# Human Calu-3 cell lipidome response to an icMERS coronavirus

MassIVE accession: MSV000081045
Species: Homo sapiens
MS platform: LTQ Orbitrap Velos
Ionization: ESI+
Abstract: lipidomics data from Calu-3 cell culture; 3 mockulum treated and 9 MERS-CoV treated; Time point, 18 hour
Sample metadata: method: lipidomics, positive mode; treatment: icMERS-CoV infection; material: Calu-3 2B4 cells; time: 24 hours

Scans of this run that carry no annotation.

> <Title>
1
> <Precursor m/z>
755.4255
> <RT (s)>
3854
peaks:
339.9952 0.188
341.0115 0.109
341.9674 0.203
361.3742 0.338
362.3736 0.186
363.3737 0.294
379.3654 1.000
380.3907 0.528
381.3711 0.800
392.3099 0.055
393.3521 0.060
614.6651 0.072
656.7245 0.051
657.7297 0.043
695.5189 0.217
696.5217 0.117
711.4544 0.095
712.6185 0.054
736.7275 0.097
737.8113 0.304
738.4738 0.450

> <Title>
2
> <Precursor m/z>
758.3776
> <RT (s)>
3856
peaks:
184.0469 0.202
339.3345 0.168
364.3169 0.511
367.3934 0.217
392.3488 0.894
395.4067 0.161
420.3922 1.000
446.3621 0.068
503.2029 0.050
617.8092 0.049
740.7487 0.304

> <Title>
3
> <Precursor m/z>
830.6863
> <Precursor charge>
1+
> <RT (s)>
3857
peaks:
183.9883 1.000
184.9823 0.233
185.9622 0.080
689.6582 0.060
771.6818 0.052
787.6508 0.092

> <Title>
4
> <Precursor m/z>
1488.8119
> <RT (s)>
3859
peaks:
324.0345 0.067
821.9636 0.120
847.3523 0.150
872.6155 0.148
874.7015 0.208
1067.9412 0.224
1081.1852 0.121
1176.0903 0.105
1192.6039 0.160
1217.2739 0.112
1228.9417 0.188
1233.6909 0.126
1260.3589 0.106
1393.5239 0.237
1397.2356 0.108
1417.2024 0.140
1426.7355 0.194
1430.4856 0.111
1454.9998 0.268
1461.2307 0.163
1470.6530 1.000
1471.4274 0.898

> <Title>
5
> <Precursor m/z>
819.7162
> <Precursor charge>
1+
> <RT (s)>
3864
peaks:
183.9834 1.000
184.9904 0.278
185.9924 0.097
801.7414 0.136

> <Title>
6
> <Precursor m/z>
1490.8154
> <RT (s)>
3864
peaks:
716.6169 0.403
771.6300 0.262
778.2251 0.150
789.7429 0.128
863.9252 0.143
873.4607 1.000
875.6559 0.068
899.6604 0.253
1188.7997 0.096
1236.6534 0.377
1282.7991 0.188
1345.7871 0.149
1430.5347 0.252
1443.2903 0.281
1446.3431 0.745
1456.3805 0.207
1457.8036 0.551
1472.8269 0.410
1473.4558 0.093

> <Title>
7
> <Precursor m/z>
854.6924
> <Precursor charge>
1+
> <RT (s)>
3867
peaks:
183.9775 1.000
184.9467 0.095
711.6959 0.049
712.7463 0.112
713.6922 0.895
794.6867 0.078
795.6622 0.091
836.7287 0.083

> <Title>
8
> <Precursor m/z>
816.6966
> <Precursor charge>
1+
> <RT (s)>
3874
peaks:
184.0447 1.000
185.0281 0.138
692.7311 0.052
798.7673 0.216

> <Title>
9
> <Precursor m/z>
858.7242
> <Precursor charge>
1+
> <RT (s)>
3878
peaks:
183.9883 0.081
385.2692 0.047
474.4194 0.307
496.3772 0.087
659.6649 0.095
673.6035 0.078
678.7183 0.046
717.6769 0.143
735.7354 0.095
771.6071 0.053
798.6764 0.083
799.6312 0.135
800.8275 0.051
815.6287 1.000
816.6770 0.123
840.7415 0.578
841.7670 0.048

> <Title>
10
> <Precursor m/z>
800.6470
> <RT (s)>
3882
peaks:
184.0080 1.000
504.3648 0.040
659.7142 0.280
739.7544 0.043
740.6898 0.570
741.6702 0.218
781.7869 0.045
782.7589 0.073

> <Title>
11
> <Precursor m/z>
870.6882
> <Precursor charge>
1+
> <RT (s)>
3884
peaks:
183.9310 1.000
769.5102 0.058
810.6586 0.056
811.6667 0.177
827.6255 0.141
851.9816 0.061
852.7343 0.143

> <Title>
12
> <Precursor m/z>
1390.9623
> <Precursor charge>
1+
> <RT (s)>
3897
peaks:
727.7911 0.328
817.4845 0.351
830.6644 0.325
853.5868 0.275
871.7928 0.242
879.8708 0.342
880.8092 0.213
881.7533 0.293
889.8668 0.252
894.7040 0.373
1021.3314 0.261
1082.1873 0.277
1227.9323 0.214
1266.3834 0.312
1286.0524 0.286
1289.0923 0.210
1305.8992 0.320
1331.1584 0.481
1347.3413 0.340
1372.1844 0.296
1373.5165 1.000
1374.1335 0.243

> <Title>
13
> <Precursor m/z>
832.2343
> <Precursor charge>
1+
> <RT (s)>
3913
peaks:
147.0652 0.155
149.0445 0.265
184.0728 0.331
185.0765 0.055
207.0317 0.089
221.0838 0.525
225.0422 0.140
239.0943 0.111
266.9984 0.153
281.0503 0.559
285.0088 0.169
299.0606 0.256
326.9646 0.088
341.0169 0.292
344.9751 0.060
355.0688 1.000
359.0277 0.144
400.9833 0.135
415.0355 0.234
429.0871 0.056

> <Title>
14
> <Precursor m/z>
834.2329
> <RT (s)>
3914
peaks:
120.9657 0.203
147.0652 0.110
149.0444 0.230
164.0078 0.625
184.0727 0.451
221.0837 0.507
222.0838 0.131
223.0799 0.116
281.0501 0.446
282.0506 0.163
283.0471 0.174
299.0605 0.201
341.0168 0.178
355.0685 0.955
356.0692 0.471
357.0666 0.710
415.0349 0.140
416.0359 0.110
417.0329 0.201
671.6324 0.226
693.6130 0.254
791.5899 1.000

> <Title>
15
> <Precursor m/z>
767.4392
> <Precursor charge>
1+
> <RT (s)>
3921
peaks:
183.9366 0.204
339.9745 0.183
375.3868 0.352
393.3420 1.000
620.6911 0.187
621.6360 0.046
626.5836 0.073
642.6452 0.161
643.7303 0.045
646.5842 0.109
647.6855 0.204
668.6929 0.135
669.6859 0.257
707.5297 0.512
708.5826 0.316
711.6022 0.054
723.6923 0.041
748.8223 0.107
749.9189 0.256
750.5375 0.160

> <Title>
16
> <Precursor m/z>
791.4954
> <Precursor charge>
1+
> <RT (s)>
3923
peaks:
95.0849 0.059
97.1006 0.043
109.1006 0.040
146.9812 0.051
184.0726 1.000
185.0762 0.137
322.0128 0.081
606.5506 0.068

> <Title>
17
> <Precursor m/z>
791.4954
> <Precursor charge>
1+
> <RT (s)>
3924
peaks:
184.0005 0.512
184.9515 0.070
321.9654 0.169
417.4338 0.498
434.8015 0.074
435.4804 0.840
463.2286 0.052
605.6527 0.161
606.6227 1.000
645.7009 0.183
648.8546 0.117
649.7312 0.429
650.7143 0.291
667.6833 0.281
671.7056 0.086
693.6840 0.128
730.5779 0.095
731.5836 0.138
732.6393 0.057
772.6655 0.122
773.7134 0.157
774.5244 0.162

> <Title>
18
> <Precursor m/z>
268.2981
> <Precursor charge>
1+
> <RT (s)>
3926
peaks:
97.0805 0.122
111.1301 0.060
137.1454 0.045
163.0959 0.049
184.2020 0.042
208.1453 0.067
226.1368 0.052
232.2388 0.050
233.2485 0.570
250.1945 0.222
251.2432 1.000

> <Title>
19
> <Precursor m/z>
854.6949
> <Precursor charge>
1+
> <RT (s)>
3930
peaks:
183.9780 1.000
713.7528 0.178
794.8097 0.126
795.7320 0.138

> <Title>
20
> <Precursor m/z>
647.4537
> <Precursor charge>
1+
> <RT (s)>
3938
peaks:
147.1166 0.009
189.1634 0.009
291.1139 0.008
347.1764 0.045
348.1794 0.006
385.2281 0.017
403.2387 0.014
441.2907 0.135
442.2940 0.025
591.3953 0.033
592.3984 0.011
647.4566 1.000

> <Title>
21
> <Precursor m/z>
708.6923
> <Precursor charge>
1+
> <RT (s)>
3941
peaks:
436.6830 0.044
437.4584 0.046
482.5635 0.136
566.6498 0.049
581.5431 0.047
584.8293 0.047
631.7640 0.043
632.7419 0.766
648.5510 0.074
650.6796 1.000
652.6844 0.145
653.4475 0.093
663.6363 0.195
667.4453 0.041
672.7046 0.069
689.7376 0.045
690.7877 0.556
691.7134 0.454
693.4470 0.380

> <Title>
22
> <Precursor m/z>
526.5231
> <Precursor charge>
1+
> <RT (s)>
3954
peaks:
268.2990 0.693
269.3023 0.928
270.3058 0.118
272.2942 0.084
273.2975 0.094
296.3302 0.632
297.3334 1.000
298.3367 0.149
300.3255 0.076
301.3282 0.107
507.5674 0.699
508.5706 0.231

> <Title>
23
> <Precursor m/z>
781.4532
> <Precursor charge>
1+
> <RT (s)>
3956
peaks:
339.9928 0.181
389.3992 0.393
407.3618 1.000
763.7877 0.056
764.4356 0.159

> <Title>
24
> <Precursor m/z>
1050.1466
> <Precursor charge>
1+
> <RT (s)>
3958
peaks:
524.5750 0.476
525.5778 1.000
526.5809 0.578
527.5845 0.053

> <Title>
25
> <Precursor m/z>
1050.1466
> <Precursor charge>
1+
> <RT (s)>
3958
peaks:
525.0419 0.989
525.7601 1.000
526.5435 0.566

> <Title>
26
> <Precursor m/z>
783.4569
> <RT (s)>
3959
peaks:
184.0179 0.098
340.0256 0.274
341.0429 0.116
342.0348 0.167
389.4168 0.489
390.4514 0.356
391.4495 0.387
407.4529 1.000
408.4686 0.821
409.4598 0.890
599.6223 0.157
600.7034 0.083
723.5712 0.876
724.6399 0.540
739.7749 0.042
764.6022 0.107
765.6761 0.243
766.5779 0.458

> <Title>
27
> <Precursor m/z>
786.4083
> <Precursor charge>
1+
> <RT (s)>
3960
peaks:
184.0726 1.000
339.2881 0.193
367.3196 0.065
392.2910 0.051
395.3505 0.392
786.4124 0.248

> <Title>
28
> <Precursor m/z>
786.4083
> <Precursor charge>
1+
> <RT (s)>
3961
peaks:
183.9711 0.078
339.2729 0.025
364.3006 0.016
367.3705 0.013
392.2615 0.263
395.3288 0.068
420.3469 0.050
448.3503 0.164
474.3964 0.031
476.3851 0.017
645.6962 0.014
768.0691 0.026
768.6899 0.061
786.4081 1.000

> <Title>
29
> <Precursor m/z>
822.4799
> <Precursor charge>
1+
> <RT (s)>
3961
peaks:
183.9815 1.000
681.7045 0.051
763.6144 0.689
779.5809 0.320
803.7708 0.043
804.7327 0.112
805.6293 0.042

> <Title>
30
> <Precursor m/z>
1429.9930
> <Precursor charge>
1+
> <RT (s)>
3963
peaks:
574.7058 0.088
575.7241 0.188
576.6764 0.076
601.6272 0.115
602.7339 0.093
605.6996 0.052
789.5203 0.079
825.8323 0.067
847.5519 0.093
853.6473 0.082
854.6582 0.059
855.6925 0.105
905.0415 0.205
905.9642 0.546
906.9304 1.000
1003.1130 0.079
1144.2361 0.052
1155.1919 0.059
1342.2374 0.066
1370.3179 0.084
1411.2799 0.113
1412.3876 0.361

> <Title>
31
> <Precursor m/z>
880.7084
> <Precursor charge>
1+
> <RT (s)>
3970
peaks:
183.9957 1.000
739.7565 0.405
820.7634 0.079
821.6976 0.142
862.8401 0.064

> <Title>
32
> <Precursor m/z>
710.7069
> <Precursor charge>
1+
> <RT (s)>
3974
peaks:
227.1049 0.088
283.2881 0.214
311.2820 0.197
325.2316 0.478
353.3162 0.103
409.4690 0.090
411.4778 0.182
423.4511 0.403
437.4996 0.236
439.4223 0.277
451.4874 0.128
465.4818 0.540
467.4811 0.086
493.4698 0.592
507.5755 0.089
521.5944 0.604
549.6145 0.197
652.7147 0.699
675.6175 0.098
691.9867 0.095
692.7531 0.458
693.6748 1.000

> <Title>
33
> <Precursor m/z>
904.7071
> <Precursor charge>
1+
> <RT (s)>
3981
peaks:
184.0388 1.000
577.6975 0.050
594.6620 0.045
721.7807 0.044
763.8363 0.056
843.8472 0.074
844.7650 0.759
845.7344 0.503
846.7137 0.051
886.0138 0.077
887.0000 0.120
887.8608 0.083

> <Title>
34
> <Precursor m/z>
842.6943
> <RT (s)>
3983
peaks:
183.9832 1.000
782.5789 0.044
783.6296 0.061
824.7759 0.078

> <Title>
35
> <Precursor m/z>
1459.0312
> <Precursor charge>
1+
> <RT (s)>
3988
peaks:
575.6539 0.200
601.6169 0.111
839.5784 0.143
841.4607 0.105
848.5588 0.109
853.4574 0.589
857.5771 0.521
858.5691 0.231
859.4784 0.261
867.5337 0.590
871.5729 0.787
875.5850 0.161
876.5824 0.238
881.5571 0.186
883.4689 0.163
884.5197 0.180
885.5803 1.000
897.5605 0.361
899.5728 0.231
1401.0793 0.135
1440.4141 0.116
1441.2731 0.272

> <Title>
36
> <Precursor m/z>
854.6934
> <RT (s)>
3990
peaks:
184.0033 1.000
504.3943 0.060
794.7597 0.243
795.7160 0.194

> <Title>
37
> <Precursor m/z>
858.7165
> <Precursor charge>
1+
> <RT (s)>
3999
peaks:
183.9921 1.000
184.9705 0.218
185.9677 0.085
840.8225 0.066

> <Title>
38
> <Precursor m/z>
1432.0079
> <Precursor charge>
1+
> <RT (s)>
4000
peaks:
575.7484 0.206
577.6848 0.150
603.7083 0.171
604.7281 0.566
605.7128 0.218
839.7144 0.235
849.6759 0.275
851.5618 0.327
853.6901 0.228
857.7362 0.535
871.6210 0.453
879.4320 0.176
881.9120 0.248
897.6708 0.159
898.7490 0.172
907.9165 0.193
1320.1790 0.208
1372.4131 0.161
1374.0920 0.148
1402.1733 0.154
1414.0874 1.000
1415.2423 0.199

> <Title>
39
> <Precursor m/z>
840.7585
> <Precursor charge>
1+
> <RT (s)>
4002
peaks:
146.9813 0.100
184.0726 1.000
207.9974 0.070
339.2881 0.086
367.3189 0.375
376.3923 0.044
395.3497 0.047
423.3816 0.054
449.3965 0.131
451.4128 0.073
474.3687 0.064
657.6323 0.218
775.5384 0.046
781.6236 0.130

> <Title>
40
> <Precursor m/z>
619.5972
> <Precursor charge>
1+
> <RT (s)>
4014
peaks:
135.0145 0.066
137.0625 0.047
149.0862 0.055
151.0988 0.052
163.0881 0.048
177.1127 0.053
191.1679 0.049
205.1591 0.049
219.1893 0.046
233.2025 0.056
247.2387 0.053
261.2767 0.046
275.2953 0.047
281.3217 0.040
289.3108 0.043
297.3333 0.080
345.4042 0.545
363.4057 1.000
373.4239 0.067
391.4397 0.114
601.7658 0.160

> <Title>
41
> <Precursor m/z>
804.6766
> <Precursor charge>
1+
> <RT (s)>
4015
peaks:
183.9798 1.000
605.5881 0.124

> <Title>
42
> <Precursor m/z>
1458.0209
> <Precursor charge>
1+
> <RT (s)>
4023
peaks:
601.6357 0.709
602.6494 0.415
603.7247 0.722
604.5220 0.432
605.6592 0.315
820.5891 0.310
849.6158 0.584
850.6470 0.322
857.0836 0.306
857.7642 0.375
875.5441 0.502
878.7561 0.308
883.6801 0.824
897.5685 0.446
1182.3242 0.264
1183.0941 0.283
1229.8308 0.278
1398.2177 0.272
1399.1726 0.291
1401.1328 0.264
1439.1937 0.633
1440.1508 1.000

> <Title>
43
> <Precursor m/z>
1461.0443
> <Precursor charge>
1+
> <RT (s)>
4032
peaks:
575.6099 0.176
576.7595 0.214
604.6122 0.226
839.2389 0.180
848.1140 0.188
854.5159 0.306
857.5646 0.289
858.5651 0.569
868.5660 0.389
871.5995 0.580
872.4697 0.270
875.6858 0.207
877.5607 0.228
878.4708 0.179
883.4830 0.220
884.4637 0.213
885.6211 1.000
886.6307 0.588
900.6058 0.196
911.6649 0.149
1443.1416 0.551
1444.0431 0.150

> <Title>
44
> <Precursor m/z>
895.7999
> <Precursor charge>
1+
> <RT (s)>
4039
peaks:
146.9814 0.278
184.0727 1.000
185.0765 0.103
690.6452 0.127
712.6268 0.175
836.6152 0.057

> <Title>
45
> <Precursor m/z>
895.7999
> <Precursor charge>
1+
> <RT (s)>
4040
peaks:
712.7978 0.190
720.8307 0.043
810.7780 0.085
835.7417 0.156
836.7238 1.000
837.6820 0.066
877.9519 0.212
878.8786 0.068

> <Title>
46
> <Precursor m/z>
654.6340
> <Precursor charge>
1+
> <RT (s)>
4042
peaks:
283.2549 0.050
329.4001 0.102
582.8676 0.046
594.4353 0.064
595.5166 0.093
596.5511 0.097
598.6064 0.121
599.4258 0.061
619.6753 0.296
622.8025 0.066
636.6388 1.000
637.5864 0.698

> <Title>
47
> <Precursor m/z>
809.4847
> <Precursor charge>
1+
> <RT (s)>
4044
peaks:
340.0519 0.177
417.5126 0.531
435.4967 1.000
792.3488 0.164

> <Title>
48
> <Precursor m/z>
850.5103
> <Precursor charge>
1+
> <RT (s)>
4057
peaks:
146.9813 0.202
184.0726 1.000
645.6166 0.086
667.5984 0.072
791.5886 0.193

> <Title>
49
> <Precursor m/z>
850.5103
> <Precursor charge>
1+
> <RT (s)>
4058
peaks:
183.9919 0.063
576.5887 0.071
791.6775 1.000
807.7959 0.057
832.8653 0.044
833.7831 0.044

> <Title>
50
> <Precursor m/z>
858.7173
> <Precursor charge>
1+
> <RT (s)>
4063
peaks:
124.9994 0.071
184.0727 1.000
185.0762 0.205
186.0770 0.071

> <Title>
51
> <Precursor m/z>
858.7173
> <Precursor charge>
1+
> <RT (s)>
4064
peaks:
183.9427 1.000
184.9302 0.257
185.9534 0.080
717.7295 0.893
798.7075 0.046
840.8147 0.088
858.7249 0.411

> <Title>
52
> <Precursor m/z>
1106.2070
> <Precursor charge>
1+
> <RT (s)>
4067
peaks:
296.3304 0.053
552.6069 0.510
553.6097 1.000
554.6122 0.554
555.6143 0.062

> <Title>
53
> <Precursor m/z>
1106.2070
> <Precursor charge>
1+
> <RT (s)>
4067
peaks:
552.9943 0.933
553.7000 1.000
554.4965 0.421

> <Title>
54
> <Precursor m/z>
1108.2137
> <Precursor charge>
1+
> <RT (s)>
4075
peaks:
297.3336 0.054
552.6068 0.161
553.6099 0.659
554.6124 1.000
555.6151 0.693
556.6187 0.193

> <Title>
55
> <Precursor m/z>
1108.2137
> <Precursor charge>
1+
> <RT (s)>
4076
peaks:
552.6926 0.201
553.7039 0.752
554.6815 1.000
555.6324 0.616
556.6069 0.138

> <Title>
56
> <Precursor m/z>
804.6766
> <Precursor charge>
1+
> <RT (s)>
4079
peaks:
183.9913 1.000
522.5967 0.044
605.6138 0.229
786.8900 0.079

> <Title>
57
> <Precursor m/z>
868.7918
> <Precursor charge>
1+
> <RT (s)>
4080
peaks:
183.9993 0.118
427.4493 0.075
479.5763 0.097
683.6897 0.064
685.8052 0.078
705.8623 0.065
744.8187 0.041
745.7226 0.143
783.6898 0.182
808.7795 0.117
809.7379 1.000
810.6655 0.511
833.9510 0.044
850.7498 0.141
851.8002 0.158

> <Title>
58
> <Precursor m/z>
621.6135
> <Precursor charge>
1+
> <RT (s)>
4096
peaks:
141.0346 0.287
155.0671 0.326
169.0853 0.388
183.1307 0.376
197.1230 0.299
211.1486 0.311
225.1958 0.418
239.2255 0.605
253.1540 0.219
297.2773 0.558
309.2919 0.616
347.3447 0.777
351.3733 0.407
365.4517 1.000
379.3958 0.545
407.4496 0.569
435.5000 0.672
463.5641 0.319
592.6956 0.212
593.6804 0.216
602.7415 0.264
603.6513 0.518

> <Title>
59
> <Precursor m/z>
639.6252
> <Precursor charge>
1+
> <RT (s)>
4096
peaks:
145.1440 0.063
155.0667 0.060
158.0282 0.047
173.0041 0.271
201.0549 1.000
202.2052 0.078
219.1853 0.077
243.1377 0.044
311.3398 0.045
313.2696 0.124
339.4006 0.045
387.3060 0.043
433.3401 0.054
552.7774 0.055
579.5447 0.085
580.6502 0.046
581.5190 0.092
583.4346 0.147
594.0053 0.053
603.7356 0.047
621.6497 0.838
622.5944 0.243

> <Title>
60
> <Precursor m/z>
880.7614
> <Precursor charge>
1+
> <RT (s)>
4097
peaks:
183.9687 0.125
579.5026 0.487
581.5217 0.141
605.5862 1.000
820.6710 0.174
821.6738 0.177
863.0254 0.053
863.7305 0.118
